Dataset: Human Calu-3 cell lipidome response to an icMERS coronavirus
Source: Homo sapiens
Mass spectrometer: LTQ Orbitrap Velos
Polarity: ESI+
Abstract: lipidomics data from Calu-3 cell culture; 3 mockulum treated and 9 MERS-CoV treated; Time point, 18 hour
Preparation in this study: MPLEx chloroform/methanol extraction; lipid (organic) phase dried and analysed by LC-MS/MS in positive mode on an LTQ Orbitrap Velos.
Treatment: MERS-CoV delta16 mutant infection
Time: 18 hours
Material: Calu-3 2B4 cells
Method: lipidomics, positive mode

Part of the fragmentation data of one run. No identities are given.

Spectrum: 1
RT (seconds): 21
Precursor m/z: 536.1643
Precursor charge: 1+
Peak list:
(116.8997 6)  (143.8780 6)  (147.0653 12)  (149.0447 42)  (167.0534 6)  (216.7952 6)  (217.9321 6)  (221.0837 11)  (222.1257 6)  (223.0624 9)
(269.7282 5)  (281.0506 100)  (299.0615 64)  (326.9665 9)  (341.0171 16)  (344.9747 18)  (355.0633 6)  (359.8843 6)  (403.4784 6)  (415.0371 49)
(420.1206 5)  (441.2548 5)

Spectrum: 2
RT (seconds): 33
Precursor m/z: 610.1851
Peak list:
(94.1281 7)  (120.9604 6)  (132.8666 6)  (162.1882 6)  (221.0843 20)  (281.0515 13)  (288.9237 7)  (355.0695 100)  (415.0393 11)  (598.3525 5)
(598.4045 6)

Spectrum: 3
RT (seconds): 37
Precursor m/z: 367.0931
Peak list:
(95.0177 5)  (97.0580 6)  (102.9737 9)  (134.9228 5)  (149.1101 4)  (164.8906 5)  (189.1266 6)  (223.9663 6)  (227.0367 5)  (233.2169 10)
(247.2699 12)  (270.0309 8)  (278.8085 5)  (282.8743 9)  (301.2510 7)  (309.0127 100)  (321.1709 4)  (322.1956 7)  (338.0912 5)  (340.4080 15)
(349.3290 42)  (350.2583 11)

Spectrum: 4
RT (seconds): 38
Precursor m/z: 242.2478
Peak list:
(140.9587 2)  (183.9135 1)  (193.9123 1)  (196.7824 1)  (224.8968 11)  (242.2478 100)

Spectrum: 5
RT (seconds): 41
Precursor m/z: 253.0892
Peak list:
(95.0045 6)  (96.0768 5)  (121.0798 8)  (125.0825 16)  (128.9060 8)  (135.0697 10)  (169.0141 6)  (171.0450 8)  (173.1564 4)  (175.0852 7)
(177.0628 9)  (192.9493 9)  (195.0314 6)  (210.9808 25)  (217.1910 34)  (235.1951 100)

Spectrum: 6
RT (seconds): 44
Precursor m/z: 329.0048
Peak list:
(95.0734 2)  (145.0167 4)  (175.0294 13)  (177.1660 7)  (189.1287 4)  (209.0520 21)  (237.2576 4)  (249.1515 3)  (250.0727 6)  (250.9631 65)
(253.0378 100)  (253.9433 5)  (255.0958 3)  (267.1805 7)  (269.2325 5)  (284.9588 4)  (297.9040 3)  (301.2102 2)  (311.3676 17)

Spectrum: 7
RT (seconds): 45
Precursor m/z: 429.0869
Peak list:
(175.1582 5)  (207.0082 3)  (208.9576 15)  (270.2885 13)  (288.0606 3)  (299.1163 5)  (310.9898 6)  (317.3505 8)  (319.0016 100)  (320.2518 5)
(323.0062 4)  (325.0650 14)  (341.0541 58)  (358.8698 15)  (366.3962 8)  (369.0489 9)  (371.0802 3)  (383.3030 18)  (385.0426 9)  (393.3291 4)
(405.7918 4)  (411.2075 26)

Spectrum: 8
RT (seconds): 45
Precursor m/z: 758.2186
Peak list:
(207.0014 6)  (221.0362 7)  (280.9278 50)  (295.0962 24)  (298.9971 74)  (340.1020 12)  (341.0733 21)  (350.2374 18)  (415.2050 7)  (429.0865 43)
(429.7244 19)  (491.3315 24)  (503.1788 100)  (558.1938 10)  (639.6343 18)  (671.4485 12)  (699.1498 4)  (713.0538 3)  (731.0195 8)

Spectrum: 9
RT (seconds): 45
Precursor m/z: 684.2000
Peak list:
(220.9749 3)  (224.9545 3)  (267.0862 2)  (281.1501 8)  (341.0504 5)  (355.0932 29)  (359.0063 8)  (429.0647 100)  (445.0935 11)  (573.4764 5)
(648.8878 4)  (667.3835 3)

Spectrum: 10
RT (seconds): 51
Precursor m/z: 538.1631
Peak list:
(218.0492 1)  (221.1118 4)  (225.2238 2)  (281.0950 9)  (283.0665 17)  (298.1486 1)  (299.1244 3)  (300.9141 14)  (325.0021 1)  (354.4041 2)
(416.9630 10)  (424.2044 4)  (430.4416 3)  (452.9531 2)  (475.3976 9)  (505.1283 41)  (520.3287 10)  (521.2750 100)

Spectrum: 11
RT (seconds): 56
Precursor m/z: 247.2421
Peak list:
(124.0915 100)  (135.1409 6)  (149.1895 32)  (151.1003 16)  (161.1571 26)  (163.1649 31)  (165.1502 10)  (174.9923 10)  (177.1177 8)  (189.1280 11)
(191.1947 5)  (202.9827 17)  (206.2639 15)  (229.0282 55)  (229.9780 24)

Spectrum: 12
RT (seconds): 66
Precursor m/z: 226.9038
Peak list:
(83.0840 4)  (94.0690 4)  (108.9232 4)  (113.1122 6)  (121.0308 7)  (134.8372 13)  (151.1148 4)  (152.9926 20)  (169.1392 33)  (183.0575 5)
(184.0922 10)  (209.2278 100)

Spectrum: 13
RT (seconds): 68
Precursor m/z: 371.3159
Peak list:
(111.0151 10)  (128.9793 25)  (147.0536 33)  (163.0551 5)  (173.1103 3)  (177.0057 4)  (217.2752 6)  (241.1723 28)  (242.0795 7)  (253.1675 14)
(259.1245 80)  (272.9223 4)  (283.1430 4)  (286.0059 5)  (311.0453 8)  (312.0826 3)  (328.2723 4)  (329.3769 5)  (335.2248 5)  (353.2932 21)
(355.0837 100)  (355.7568 4)

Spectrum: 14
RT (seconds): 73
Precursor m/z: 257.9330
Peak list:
(96.9494 30)  (131.0464 22)  (257.9324 100)

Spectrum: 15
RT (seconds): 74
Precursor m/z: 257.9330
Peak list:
(200.1082 5)  (223.6776 26)  (240.2487 100)  (241.4314 61)

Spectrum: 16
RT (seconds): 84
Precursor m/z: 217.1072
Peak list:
(55.0519 6)  (111.0300 14)  (129.0526 5)  (155.1348 40)  (158.0133 16)  (173.0633 12)  (175.9203 26)  (199.1254 100)

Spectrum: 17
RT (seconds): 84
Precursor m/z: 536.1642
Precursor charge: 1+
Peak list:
(128.0451 5)  (128.9524 8)  (147.0659 9)  (149.0447 36)  (209.1834 7)  (216.8868 5)  (221.0849 11)  (281.0508 100)  (299.0608 56)  (326.9685 9)
(331.0449 8)  (341.0200 10)  (344.9763 10)  (359.0257 8)  (415.0363 47)  (429.9596 5)  (527.8721 6)  (534.3846 6)

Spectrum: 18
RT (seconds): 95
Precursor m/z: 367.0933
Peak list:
(109.1327 3)  (121.0302 8)  (124.8358 12)  (156.1053 3)  (181.1752 5)  (197.2146 3)  (198.0721 5)  (203.1013 6)  (259.2012 15)  (261.3281 4)
(290.8903 4)  (295.2102 6)  (305.1583 3)  (306.8873 3)  (307.9083 3)  (309.0449 100)  (319.3857 6)  (323.0149 6)  (324.3099 7)  (330.0927 4)
(340.1607 40)  (349.2276 24)

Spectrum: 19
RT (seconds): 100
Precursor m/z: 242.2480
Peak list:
(140.9590 2)  (163.1565 1)  (191.8803 1)  (202.8867 2)  (224.2220 1)  (224.8971 13)  (229.1370 1)  (239.8398 1)  (242.2480 100)

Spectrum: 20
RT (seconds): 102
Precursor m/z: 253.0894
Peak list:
(107.9361 2)  (109.0947 5)  (141.1458 19)  (161.0739 12)  (166.1792 7)  (175.0246 2)  (177.0233 11)  (181.0904 5)  (193.1039 23)  (196.1537 9)
(197.1920 17)  (207.1979 16)  (209.1614 10)  (211.0981 5)  (213.0344 9)  (217.1880 5)  (235.2372 100)  (236.2728 8)

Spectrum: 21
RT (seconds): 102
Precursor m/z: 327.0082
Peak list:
(98.9626 4)  (133.1705 2)  (175.0488 10)  (175.9489 2)  (181.0901 2)  (221.1829 2)  (250.9594 100)  (253.1657 4)  (266.9425 3)  (281.3098 1)
(282.9373 3)  (284.8485 2)  (309.0288 17)

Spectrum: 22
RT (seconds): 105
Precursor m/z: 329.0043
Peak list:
(98.9343 10)  (174.9976 22)  (177.0409 4)  (183.1397 4)  (209.0956 4)  (223.1068 1)  (244.7893 1)  (247.0761 4)  (251.0155 53)  (252.8936 100)
(255.1812 4)  (269.1207 5)  (273.0794 3)  (284.1956 7)  (287.3095 4)  (293.1554 2)  (294.2836 4)  (303.0174 10)  (310.3647 2)  (311.1859 4)

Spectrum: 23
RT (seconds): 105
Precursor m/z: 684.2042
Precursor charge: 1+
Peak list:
(280.8172 7)  (342.0753 27)  (356.0349 25)  (398.0354 8)  (429.2156 62)  (430.0785 100)  (446.1034 5)  (527.0415 7)  (586.9706 5)  (599.7944 5)
(605.6832 10)  (640.8562 13)  (652.3538 13)  (658.8711 14)

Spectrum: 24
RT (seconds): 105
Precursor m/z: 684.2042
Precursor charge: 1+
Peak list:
(225.0365 4)  (323.2553 1)  (340.0724 4)  (341.0505 5)  (355.1297 10)  (428.0999 2)  (429.2169 100)  (500.0188 3)  (563.2294 2)  (577.1656 2)
(586.4296 14)  (587.5041 3)  (594.7640 4)  (621.1750 2)  (640.2569 2)  (640.9169 3)  (641.6053 3)  (649.7523 9)  (666.4523 1)

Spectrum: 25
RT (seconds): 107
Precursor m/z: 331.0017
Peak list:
(99.0226 9)  (181.0300 24)  (191.0932 6)  (208.1450 20)  (219.2379 6)  (243.2347 5)  (246.0538 6)  (247.2028 15)  (252.9753 100)  (254.9234 58)
(269.2007 7)  (270.2402 11)  (271.2808 10)  (274.3405 25)  (285.1992 12)  (286.9626 17)  (293.0835 14)  (303.3283 8)  (312.2477 10)  (313.1699 80)
(313.8983 14)  (331.0039 15)

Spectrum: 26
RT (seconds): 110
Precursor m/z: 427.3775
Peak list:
(85.0255 5)  (111.1022 3)  (129.0384 32)  (147.0592 2)  (151.1499 4)  (185.1021 31)  (196.9543 4)  (203.2029 22)  (269.2797 100)  (287.2911 25)
(293.1641 3)  (296.3539 3)  (297.3146 10)  (306.9251 3)  (315.2357 34)  (328.8963 11)  (330.0570 3)  (343.0919 4)  (367.2941 4)  (384.9645 3)
(409.2121 5)  (410.3162 6)

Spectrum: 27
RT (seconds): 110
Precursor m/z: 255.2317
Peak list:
(81.0703 4)  (109.1207 4)  (110.1158 6)  (128.0615 8)  (142.1706 4)  (157.0845 8)  (161.0335 2)  (167.0306 14)  (178.9851 3)  (180.9708 3)
(183.1998 9)  (185.1792 11)  (191.1876 4)  (195.2106 8)  (197.2177 5)  (209.0495 7)  (211.2188 3)  (219.1326 10)  (220.2365 18)  (228.1920 7)
(237.0762 100)

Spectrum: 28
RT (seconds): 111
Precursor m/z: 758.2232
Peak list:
(267.0754 4)  (281.1099 55)  (295.2449 5)  (299.0205 7)  (355.0098 5)  (415.0181 7)  (429.1785 25)  (439.8278 6)  (503.0984 100)  (503.7281 12)
(519.2618 21)  (614.2679 6)  (659.8589 15)  (673.5128 3)  (712.8008 4)  (740.7943 22)

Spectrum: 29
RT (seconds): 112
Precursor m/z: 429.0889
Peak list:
(128.9551 4)  (148.9828 2)  (208.8604 18)  (223.0424 4)  (270.1132 14)  (282.8324 2)  (317.3677 6)  (318.9195 56)  (330.9832 5)  (340.2467 5)
(341.0481 100)  (342.1470 5)  (343.9764 3)  (349.1703 4)  (353.3529 2)  (359.1534 4)  (369.1935 3)  (370.9421 3)  (383.4609 5)  (384.9366 3)
(411.2979 19)  (421.4404 7)

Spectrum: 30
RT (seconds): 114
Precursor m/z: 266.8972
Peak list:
(72.9520 14)  (83.0668 6)  (121.0076 4)  (124.9245 4)  (152.1489 22)  (153.1648 4)  (156.1077 3)  (164.2016 10)  (171.2185 7)  (173.1615 6)
(181.9272 5)  (197.1775 14)  (202.9677 8)  (206.0995 4)  (207.1647 8)  (209.2154 14)  (213.1698 8)  (219.1723 15)  (224.2211 2)  (249.2318 100)
(249.8676 3)

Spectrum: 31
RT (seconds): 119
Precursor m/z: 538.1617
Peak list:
(281.0317 30)  (282.0992 6)  (283.0458 14)  (300.2099 3)  (301.0697 8)  (377.7402 6)  (380.0050 4)  (452.1460 4)  (452.9354 7)  (455.4474 6)
(457.0998 3)  (476.2007 5)  (480.7350 4)  (505.1759 76)  (520.3184 7)  (521.1858 100)  (526.8440 16)

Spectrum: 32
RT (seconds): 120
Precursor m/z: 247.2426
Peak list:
(93.0384 12)  (94.9380 18)  (124.0296 100)  (135.1283 19)  (137.0681 14)  (149.1428 39)  (189.1869 6)  (201.1803 10)  (204.0066 17)  (206.2358 5)
(229.0400 44)

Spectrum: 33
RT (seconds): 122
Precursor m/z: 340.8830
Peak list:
(122.0288 4)  (123.1611 7)  (129.0054 11)  (169.1074 3)  (186.9256 10)  (191.0864 4)  (228.8728 5)  (240.1946 6)  (267.1308 11)  (280.2322 5)
(281.2796 6)  (282.9949 12)  (297.0481 4)  (299.1129 8)  (314.9607 8)  (323.0377 100)

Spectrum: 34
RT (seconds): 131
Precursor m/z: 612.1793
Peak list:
(267.0030 12)  (281.1579 6)  (283.0644 5)  (355.2664 90)  (356.2444 43)  (357.0865 100)  (371.1692 22)  (478.7586 8)  (551.9420 33)  (553.0909 7)
(570.3853 6)  (579.2874 19)  (582.2375 45)  (586.8250 10)  (608.5081 13)

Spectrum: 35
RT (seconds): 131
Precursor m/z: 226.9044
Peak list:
(107.1466 7)  (108.9558 7)  (128.1073 5)  (150.1016 10)  (157.1635 13)  (165.2165 17)  (168.0473 41)  (169.0832 43)  (181.2278 19)  (184.9419 7)
(191.1228 77)  (209.1967 100)

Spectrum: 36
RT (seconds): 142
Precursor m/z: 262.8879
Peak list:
(95.0848 3)  (115.0376 3)  (119.8875 2)  (128.9537 4)  (138.8539 3)  (141.9323 2)  (142.9394 12)  (143.0587 2)  (164.9212 52)  (220.8857 4)
(262.8878 100)

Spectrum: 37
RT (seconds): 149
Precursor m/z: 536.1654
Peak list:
(147.0650 9)  (149.0447 45)  (221.0829 15)  (223.0633 14)  (263.7426 5)  (265.0761 5)  (281.0507 100)  (299.0617 63)  (308.3135 6)  (326.9622 10)
(341.0199 11)  (374.7259 5)  (415.0360 57)  (468.1116 6)  (488.1795 6)  (503.1150 9)

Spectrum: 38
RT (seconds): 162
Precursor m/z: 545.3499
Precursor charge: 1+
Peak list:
(194.9778 9)  (231.1338 13)  (253.0938 15)  (257.0811 9)  (293.3408 18)  (337.2819 25)  (358.8933 9)  (425.2186 10)  (429.3842 9)  (439.2379 21)
(470.4294 18)  (482.7433 10)  (486.8006 10)  (489.2656 11)  (498.4101 14)  (503.2451 9)  (522.9289 16)  (527.5236 99)  (528.4758 31)  (533.7724 16)
(534.4047 30)  (536.8932 100)

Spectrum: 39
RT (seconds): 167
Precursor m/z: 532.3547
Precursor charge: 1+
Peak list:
(375.3869 6)  (431.3741 66)  (432.2751 11)  (486.1132 2)  (487.3888 100)  (488.1454 29)

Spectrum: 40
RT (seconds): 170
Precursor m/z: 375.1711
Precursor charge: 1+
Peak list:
(263.0466 47)  (319.1090 100)  (375.1719 57)

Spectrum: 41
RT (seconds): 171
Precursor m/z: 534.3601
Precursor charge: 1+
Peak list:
(98.9446 2)  (121.1031 2)  (145.1334 2)  (204.7929 2)  (320.1194 3)  (359.0418 2)  (375.1729 14)  (376.1756 72)  (377.1782 90)  (431.2342 4)
(432.2372 38)  (433.2411 100)  (471.3367 3)  (488.3030 7)  (489.3035 41)  (534.3615 11)

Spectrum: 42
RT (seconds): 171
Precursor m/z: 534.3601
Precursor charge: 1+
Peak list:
(376.2488 1)  (431.3062 3)  (432.3311 18)  (433.3189 20)  (487.4867 7)  (488.4073 53)  (489.3683 100)  (525.3638 1)

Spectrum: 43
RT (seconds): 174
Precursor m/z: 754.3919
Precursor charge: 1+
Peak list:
(268.1046 100)  (383.2860 2)  (471.2017 2)  (539.5340 3)  (549.5287 1)  (569.4907 1)  (576.4194 3)  (655.6255 2)  (673.5533 3)  (692.3252 2)
(699.6106 2)  (708.1572 3)  (709.4280 4)  (710.2213 2)  (714.4909 2)  (717.5306 4)  (719.4825 16)  (721.4471 2)  (724.0300 2)  (731.9054 4)
(736.4673 4)  (737.5550 34)

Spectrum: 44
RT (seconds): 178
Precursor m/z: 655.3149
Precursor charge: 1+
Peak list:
(175.0154 2)  (181.0261 7)  (227.0470 2)  (231.0782 2)  (257.0571 1)  (283.1093 9)  (313.1198 24)  (331.1303 2)  (339.1725 2)  (369.1825 42)
(387.1923 1)  (487.1285 11)  (543.1906 94)  (599.2529 100)  (655.3153 35)

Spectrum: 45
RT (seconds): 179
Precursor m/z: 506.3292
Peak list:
(97.8697 2)  (99.0444 2)  (113.0597 1)  (131.1754 1)  (157.9743 2)  (162.1992 2)  (185.0093 1)  (249.2952 2)  (285.2141 1)  (319.1076 4)
(320.1114 11)  (321.1143 8)  (375.1723 10)  (376.1753 70)  (377.1781 100)  (387.1711 3)  (432.2373 15)  (433.2409 48)  (460.1828 2)  (469.4017 1)
(489.3023 12)

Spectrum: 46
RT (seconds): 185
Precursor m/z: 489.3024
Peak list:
(375.1975 1)  (376.1806 7)  (377.1830 13)  (432.3151 29)  (433.2757 100)  (444.3429 2)  (471.3625 3)  (472.3165 3)  (480.9098 33)

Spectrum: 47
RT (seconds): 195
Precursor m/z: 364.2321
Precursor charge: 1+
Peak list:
(104.9919 13)  (115.0753 9)  (128.9520 7)  (185.0422 10)  (193.1310 100)  (194.1150 32)  (203.0521 19)  (207.7566 6)  (217.0801 11)  (227.0811 7)
(251.0465 35)  (252.0509 39)  (282.0780 12)  (294.2321 6)  (299.1222 50)  (300.1610 6)  (307.1088 14)  (308.1120 46)  (334.2456 9)  (346.1987 8)
(346.2461 8)  (347.1839 8)

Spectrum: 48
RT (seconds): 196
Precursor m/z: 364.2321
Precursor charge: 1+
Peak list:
(165.1146 16)  (193.0316 87)  (194.1651 10)  (217.0654 30)  (222.1837 11)  (231.9893 11)  (233.1474 12)  (248.7416 9)  (277.1963 13)  (282.1289 77)
(283.0820 63)  (291.1214 10)  (299.1696 100)  (301.1889 66)  (305.1107 10)  (307.1709 68)  (308.1523 61)  (318.2100 9)  (319.2643 11)  (334.3815 11)
(346.2891 44)  (347.2335 22)

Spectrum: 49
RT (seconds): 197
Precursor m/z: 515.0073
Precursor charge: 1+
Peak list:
(104.9921 32)  (186.9954 100)  (268.9986 48)

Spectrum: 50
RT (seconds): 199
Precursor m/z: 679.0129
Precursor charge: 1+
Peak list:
(340.2408 20)  (348.3594 16)  (370.3625 20)  (391.3807 15)  (479.2407 17)  (507.5332 23)  (514.8485 18)  (531.2830 16)  (545.4330 28)  (546.5155 28)
(558.6379 34)  (597.0457 22)  (618.4884 28)  (619.5407 24)  (620.4611 35)  (621.3912 37)  (622.2291 23)  (623.5317 26)  (635.4676 31)  (647.2787 44)
(652.8821 29)  (661.6991 100)

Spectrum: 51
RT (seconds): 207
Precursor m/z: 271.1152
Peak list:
(80.0281 8)  (113.0613 37)  (123.0443 4)  (135.1569 6)  (137.0445 57)  (139.0666 6)  (140.1013 35)  (171.0716 15)  (181.0582 17)  (183.1195 13)
(197.0396 100)  (201.1765 10)  (211.1914 17)  (214.1370 15)  (225.2753 38)  (226.2135 13)  (235.0978 4)  (253.0624 85)

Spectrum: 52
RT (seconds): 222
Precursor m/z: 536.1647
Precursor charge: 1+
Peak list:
(122.1409 6)  (147.0656 13)  (149.0447 43)  (195.1115 6)  (221.0832 13)  (281.0507 100)  (299.0614 48)  (326.9717 9)  (336.8516 6)  (341.0193 16)
(344.9724 15)  (359.0289 8)  (376.9619 7)  (401.4322 7)  (415.0357 41)  (478.2498 6)  (494.9576 7)

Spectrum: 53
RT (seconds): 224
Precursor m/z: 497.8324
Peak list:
(223.0534 5)  (257.7966 17)  (297.2705 6)  (299.2610 14)  (325.2592 9)  (326.0997 7)  (336.2715 9)  (345.1979 4)  (354.3500 10)  (366.2238 6)
(386.2874 7)  (395.4296 7)  (405.2767 10)  (437.2850 14)  (441.3102 14)  (466.2717 4)  (475.2317 12)  (476.8749 9)  (479.2798 21)  (480.7813 100)
(482.7102 7)  (489.3162 8)

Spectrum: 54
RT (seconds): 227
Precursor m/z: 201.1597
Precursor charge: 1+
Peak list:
(59.0540 2)  (74.0200 53)  (100.0575 1)  (101.9594 8)  (111.0635 4)  (112.0083 1)  (123.0195 8)  (125.0841 3)  (128.0191 5)  (138.0749 43)
(139.0825 2)  (143.0928 2)  (145.0327 4)  (152.1517 1)  (153.0612 11)  (155.0350 1)  (156.0752 29)  (168.1207 17)  (171.0703 100)  (173.1508 6)
(183.0832 41)  (184.2062 9)

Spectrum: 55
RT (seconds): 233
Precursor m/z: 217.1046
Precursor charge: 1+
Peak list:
(82.0912 4)  (98.0177 14)  (99.1120 6)  (103.9536 3)  (124.9876 3)  (138.0120 6)  (145.9888 2)  (155.0286 25)  (155.9357 7)  (157.1812 8)
(159.1904 3)  (170.0766 3)  (171.1058 18)  (171.9738 4)  (173.0663 43)  (175.1798 8)  (181.0629 5)  (199.1533 100)  (200.0086 18)  (200.9313 15)

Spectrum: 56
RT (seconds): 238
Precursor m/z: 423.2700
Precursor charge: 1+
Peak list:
(116.0143 9)  (129.0887 19)  (138.0966 14)  (191.1109 12)  (206.0955 13)  (250.9980 14)  (255.2039 19)  (287.1965 13)  (293.2318 10)  (301.2987 11)
(310.2886 13)  (313.1571 14)  (329.2130 14)  (338.2149 17)  (342.3486 29)  (347.4135 43)  (364.3264 29)  (365.2653 52)  (379.2697 16)  (405.3405 71)
(414.7408 100)  (415.3524 50)

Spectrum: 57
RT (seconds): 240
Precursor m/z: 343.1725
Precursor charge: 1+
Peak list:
(79.9969 5)  (123.0280 14)  (137.1542 9)  (138.0873 6)  (171.1559 4)  (180.9905 11)  (183.0043 11)  (195.1425 10)  (197.0757 16)  (211.0444 73)
(212.1489 5)  (225.1089 5)  (243.1282 5)  (255.0911 100)  (269.1284 51)  (283.1628 26)  (285.1763 8)  (295.2159 5)  (299.2039 5)  (309.3034 5)
(325.1681 28)  (326.2083 8)

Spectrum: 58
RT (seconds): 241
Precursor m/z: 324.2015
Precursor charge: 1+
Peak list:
(124.1478 45)  (131.9666 38)  (157.8893 39)  (193.0846 53)  (213.1971 35)  (229.1214 33)  (267.1203 99)  (306.2519 100)

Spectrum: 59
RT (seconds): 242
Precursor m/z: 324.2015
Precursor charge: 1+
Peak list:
(156.1443 6)  (162.0086 6)  (193.0955 14)  (221.2137 6)  (237.0457 22)  (239.1992 6)  (240.2080 7)  (243.1831 7)  (250.1748 9)  (251.0760 26)
(252.1774 6)  (259.2050 10)  (262.3160 8)  (263.2718 7)  (264.3109 11)  (265.0116 7)  (279.0952 23)  (289.0016 23)  (290.2585 14)  (306.2181 100)
(307.1845 35)  (308.3079 15)

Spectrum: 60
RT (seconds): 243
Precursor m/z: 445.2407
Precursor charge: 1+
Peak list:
(136.8828 19)  (139.1558 7)  (181.1565 19)  (183.0319 8)  (195.0314 70)  (237.1944 12)  (239.0868 15)  (253.1785 70)  (255.1255 10)  (267.1678 7)
(297.2162 8)  (307.3055 7)  (311.1897 40)  (313.1908 36)  (325.3018 9)  (327.3040 7)  (341.2034 6)  (371.2515 94)  (385.3466 8)  (387.2144 7)
(427.3214 10)  (429.0609 100)
